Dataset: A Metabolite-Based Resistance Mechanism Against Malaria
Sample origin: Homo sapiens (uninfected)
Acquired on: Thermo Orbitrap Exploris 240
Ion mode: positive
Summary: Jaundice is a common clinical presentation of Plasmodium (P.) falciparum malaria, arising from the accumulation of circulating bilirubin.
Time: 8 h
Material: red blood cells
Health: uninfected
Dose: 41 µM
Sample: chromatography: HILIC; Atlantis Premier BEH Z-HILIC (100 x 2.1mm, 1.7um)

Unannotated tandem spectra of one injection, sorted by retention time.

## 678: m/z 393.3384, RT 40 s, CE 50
58.7818   18; 60.9056   15; 82.1915   16; 251.1684   24; 322.2519   100

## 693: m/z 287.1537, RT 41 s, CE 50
81.0698   26; 97.0052   49; 99.0798   24; 177.0674   100; 180.0801   97; 180.9665   22; 181.0891   26

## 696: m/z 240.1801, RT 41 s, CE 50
60.4387   85; 84.2780   100

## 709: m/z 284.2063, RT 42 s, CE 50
50.6822   73; 58.8799   100; 62.3685   71; 77.9850   79; 228.4196   78

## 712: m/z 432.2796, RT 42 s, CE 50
51.4638   89; 102.9734   93; 108.7087   100; 124.5653   84

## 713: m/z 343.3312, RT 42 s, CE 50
56.0847   92; 59.0611   93; 62.6973   91; 63.5845   97; 121.2934   100; 216.4785   98; 237.2715   91; 278.6707   100

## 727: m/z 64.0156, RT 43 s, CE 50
45.7754   95; 54.1662   97; 59.4696   100

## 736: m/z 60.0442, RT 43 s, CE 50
42.0337   1; 43.0178   36; 60.0443   100

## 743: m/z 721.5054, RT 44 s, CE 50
135.2589   97; 186.5121   98; 258.9859   92; 459.0194   100

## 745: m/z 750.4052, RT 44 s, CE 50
95.0296   6; 175.1113   6; 219.0925   8; 299.0273   6; 322.0410   6; 331.1446   10; 379.3703   6; 411.3966   6; 471.1480   11; 504.8555   7; 693.3484   29; 709.3788   100; 750.4087   32

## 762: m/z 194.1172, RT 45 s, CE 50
51.0012   22; 58.0651   35; 135.0442   100; 137.8952   27; 194.1177   66

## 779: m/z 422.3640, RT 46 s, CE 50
57.0698   100; 71.0858   78; 89.0596   48; 103.2347   45; 132.1857   42; 170.2787   47

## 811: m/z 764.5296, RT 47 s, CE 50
82.7115   100; 96.5694   80; 147.8649   96; 206.5685   92

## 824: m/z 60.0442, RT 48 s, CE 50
42.0338   1; 43.0178   37; 60.0443   100

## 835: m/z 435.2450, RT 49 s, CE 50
50.9805   66; 91.1078   72; 119.0854   100; 120.0887   78; 416.1327   69

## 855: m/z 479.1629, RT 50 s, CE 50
80.0452   38; 92.8800   39; 94.8847   44; 246.9355   42; 267.0547   43; 286.9293   39; 391.8753   44; 404.1598   76; 405.1639   80; 406.1737   50; 458.5296   45; 464.1801   100

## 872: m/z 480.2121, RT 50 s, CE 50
216.0855   21; 234.7695   21; 284.1162   23; 313.6866   22; 346.1544   35; 405.1681   27; 465.1868   100; 480.2120   93

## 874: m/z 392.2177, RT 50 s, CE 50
181.0512   87; 188.4057   84; 323.9236   100

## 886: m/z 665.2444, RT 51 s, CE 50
98.9867   49; 187.0857   75; 188.0707   100; 219.0892   48; 241.0977   52; 269.0924   57; 315.0965   78; 315.1361   85; 350.6755   60; 496.2715   57; 642.2982   50

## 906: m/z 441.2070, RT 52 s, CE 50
85.0284   5; 91.0541   5; 119.0854   100

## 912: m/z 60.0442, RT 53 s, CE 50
42.0338   1; 43.0178   38; 60.0443   100

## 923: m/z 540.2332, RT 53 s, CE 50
70.0530   46; 73.0283   40; 89.0598   77; 151.1783   43; 258.2560   40; 383.7549   37; 389.1716   100

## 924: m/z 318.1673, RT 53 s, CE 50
69.0337   100; 97.9231   63; 126.8374   73; 135.0984   59; 189.0668   62; 259.9630   71; 275.7527   65

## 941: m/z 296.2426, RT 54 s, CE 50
59.0492   100; 87.0439   62; 130.0259   63; 292.8415   58

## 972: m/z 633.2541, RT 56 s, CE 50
159.0135   12; 165.0889   14; 202.0452   13; 225.1026   15; 238.0889   15; 239.1180   18; 255.1107   28; 271.1433   16; 299.1384   100; 498.0223   18; 507.2359   15

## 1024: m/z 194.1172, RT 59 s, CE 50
58.0650   35; 88.8955   3; 90.9486   4; 107.0491   25; 135.0440   100; 148.1122   5; 176.0712   4; 194.1175   58

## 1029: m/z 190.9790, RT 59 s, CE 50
61.7035   31; 105.9630   100

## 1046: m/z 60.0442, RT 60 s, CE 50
42.0337   2; 43.0178   38; 60.0443   100

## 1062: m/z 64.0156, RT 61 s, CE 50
57.7485   100

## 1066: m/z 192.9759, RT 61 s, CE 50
51.1533   85; 51.8680   77; 54.6520   82; 54.7306   100; 90.4658   80; 167.6331   74

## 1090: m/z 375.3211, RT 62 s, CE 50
53.2468   84; 118.7610   100; 174.4039   93

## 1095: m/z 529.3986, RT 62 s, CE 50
70.1027   37; 85.9420   35; 86.0963   35; 95.0332   37; 104.1071   54; 119.1545   33; 184.0735   100; 279.2312   37; 335.8985   39; 425.5091   35

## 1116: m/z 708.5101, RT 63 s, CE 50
222.2093   15; 307.1066   17; 327.0775   58; 346.6621   15; 383.1401   61; 439.2033   73; 495.2651   100; 551.3249   83; 607.3888   51

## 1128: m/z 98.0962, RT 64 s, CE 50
57.0698   100; 98.0962   14

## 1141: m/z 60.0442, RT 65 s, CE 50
42.0337   2; 43.0178   40; 60.0443   100

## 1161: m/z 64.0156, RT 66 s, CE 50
40.4620   86; 40.9323   83; 40.9571   80; 41.6103   91; 41.6923   80; 41.7794   87; 42.3611   80; 44.0302   100; 44.4669   84; 44.6290   86; 45.9535   90; 46.6885   87; 47.4237   85; 47.5410   95; 49.2669   82; 49.2903   80; 52.8703   78; 53.8683   86; 60.1357   93; 60.8956   78; 60.9987   76; 61.4732   85

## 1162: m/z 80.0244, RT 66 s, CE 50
64.9969   13; 80.0251   100

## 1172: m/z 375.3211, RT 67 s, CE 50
56.6987   78; 82.3509   76; 82.6345   72; 126.6531   100; 142.4924   78; 161.3729   91; 162.4264   82; 172.1129   80; 323.6414   82

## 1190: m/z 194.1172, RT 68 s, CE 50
58.0652   31; 107.0489   33; 135.0439   100; 152.8040   13; 194.1168   61

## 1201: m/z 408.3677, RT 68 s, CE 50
98.0871   86; 165.0777   100; 265.0738   88; 272.9221   96; 354.7410   90

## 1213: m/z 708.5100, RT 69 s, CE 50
164.1248   9; 179.9507   10; 251.0462   20; 257.2437   11; 327.0783   80; 383.1404   63; 439.2029   75; 495.2642   100; 551.3278   81; 607.3903   40; 627.9111   10

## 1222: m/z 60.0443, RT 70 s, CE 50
42.0337   1; 43.0178   36; 60.0443   100

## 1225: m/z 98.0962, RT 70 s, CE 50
57.0698   100

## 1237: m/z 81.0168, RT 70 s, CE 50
42.0337   2; 63.0063   12; 64.0142   3; 65.9935   25; 81.0169   100

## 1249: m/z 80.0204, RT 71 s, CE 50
42.0338   26; 62.0104   20; 62.0141   46; 63.9976   64; 64.9970   40; 65.0011   55; 80.0203   100

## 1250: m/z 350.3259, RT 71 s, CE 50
91.9075   89; 93.6834   94; 94.2452   100; 167.0141   100

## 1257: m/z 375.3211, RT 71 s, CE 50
81.4111   84; 84.0601   83; 102.3153   87; 137.6852   100; 179.9596   100

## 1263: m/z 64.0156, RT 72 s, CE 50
40.0252   85; 45.4624   87; 48.6933   100

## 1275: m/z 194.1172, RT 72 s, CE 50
64.9389   19; 130.9862   19; 135.0435   100; 194.1183   53

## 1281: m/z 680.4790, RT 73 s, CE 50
94.8349   97; 160.0900   100; 167.4928   88; 262.8050   92; 301.9336   86

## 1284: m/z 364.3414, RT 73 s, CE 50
54.3519   98; 55.0737   88; 268.8294   100

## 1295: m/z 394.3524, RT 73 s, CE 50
75.0096   99; 90.8757   99; 104.1100   94; 135.1647   100

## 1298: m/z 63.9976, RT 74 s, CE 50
43.8270   100

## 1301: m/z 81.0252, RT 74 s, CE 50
42.0337   11; 48.9907   3; 63.0064   47; 64.0142   11; 64.9856   6; 65.9935   100

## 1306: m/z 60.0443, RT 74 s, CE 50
42.0338   1; 43.0178   35; 60.0444   100

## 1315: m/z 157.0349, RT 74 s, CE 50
43.0680   88; 129.8048   89; 132.6257   100; 144.5625   92

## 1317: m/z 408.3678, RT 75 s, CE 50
117.1506   81; 145.7361   87; 160.7926   100

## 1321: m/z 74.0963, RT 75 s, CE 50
46.0651   10; 74.0964   100

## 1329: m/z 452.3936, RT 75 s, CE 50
64.0753   71; 89.0599   100; 105.8635   70; 277.3486   81; 430.2722   74; 430.3456   72

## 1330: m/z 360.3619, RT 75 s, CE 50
58.0650   37; 91.0543   100; 335.1933   28; 360.3645   82
